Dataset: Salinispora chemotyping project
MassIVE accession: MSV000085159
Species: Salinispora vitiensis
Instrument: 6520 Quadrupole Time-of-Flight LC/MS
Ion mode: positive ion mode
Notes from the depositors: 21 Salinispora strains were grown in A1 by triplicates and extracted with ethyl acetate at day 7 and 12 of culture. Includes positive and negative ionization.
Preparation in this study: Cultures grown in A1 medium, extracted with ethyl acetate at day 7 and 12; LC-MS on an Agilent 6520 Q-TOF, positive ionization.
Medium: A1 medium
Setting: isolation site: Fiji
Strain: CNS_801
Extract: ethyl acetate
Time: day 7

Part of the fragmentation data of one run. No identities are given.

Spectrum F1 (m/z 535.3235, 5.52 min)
<productMz>535.3231 109.9331 483.9853</productMz>
<rel>100 15 5</rel>

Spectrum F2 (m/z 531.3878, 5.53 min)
<productMz>269.1326 469.3519 315.1780 393.2963 440.2757 345.1687 207.1001 496.3343 425.3065 345.1985</productMz>
<rel>100 96 89 89 86 79 62 26 25 22</rel>

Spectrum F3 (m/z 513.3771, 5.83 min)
<productMz>207.1008 437.3228 438.3199 513.3763 177.0894 208.0994 329.1909 283.1440 434.7219 207.8091</productMz>
<rel>100 58 29 28 28 27 23 20 8 6</rel>

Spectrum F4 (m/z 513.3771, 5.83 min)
<productMz>207.0978 177.0884 253.1418 178.0887 329.1914 407.3155 223.1282 407.2816 283.1510 191.0981</productMz>
<rel>100 93 56 35 30 28 18 13 8 7</rel>

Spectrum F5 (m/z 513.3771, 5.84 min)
<productMz>177.0894 152.0643 253.1443 193.1172 253.1644 177.1296 446.3115 152.1061 424.8893 449.9930</productMz>
<rel>100 19 18 17 7 5 3 2 2 2</rel>

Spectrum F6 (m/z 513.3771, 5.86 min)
<productMz>283.1440 437.3224 177.0885 224.1979 207.1024 208.9280 253.1109 178.1031 487.4978 453.7897</productMz>
<rel>100 75 71 66 30 17 16 14 13 10</rel>

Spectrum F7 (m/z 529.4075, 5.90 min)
<productMz>163.0725 178.0892 177.0882 529.4045 207.0968 179.0991 178.1129 515.0902 178.1453 443.5228</productMz>
<rel>100 90 77 76 49 23 20 15 9 5</rel>

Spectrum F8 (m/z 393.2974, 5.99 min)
<productMz>393.2964 150.0278 261.1426 207.0962 207.1988 207.1112 286.2465 158.0204 372.3073</productMz>
<rel>100 17 13 5 3 3 3 3 2</rel>

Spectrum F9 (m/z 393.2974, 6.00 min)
<productMz>393.2988 211.0811 241.7675</productMz>
<rel>100 20 17</rel>

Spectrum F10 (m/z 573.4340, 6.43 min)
<productMz>283.1513 207.1000 177.0894 465.3529 329.1924 284.1064 253.1401 207.0568 465.3041 466.3507</productMz>
<rel>100 64 49 35 26 11 11 10 9 7</rel>

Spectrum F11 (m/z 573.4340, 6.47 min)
<productMz>177.0862 207.1001 359.2896 193.1172 511.4028 178.0911 329.1930 178.1128 353.8301 207.1508</productMz>
<rel>100 43 17 13 12 9 5 2 2 2</rel>
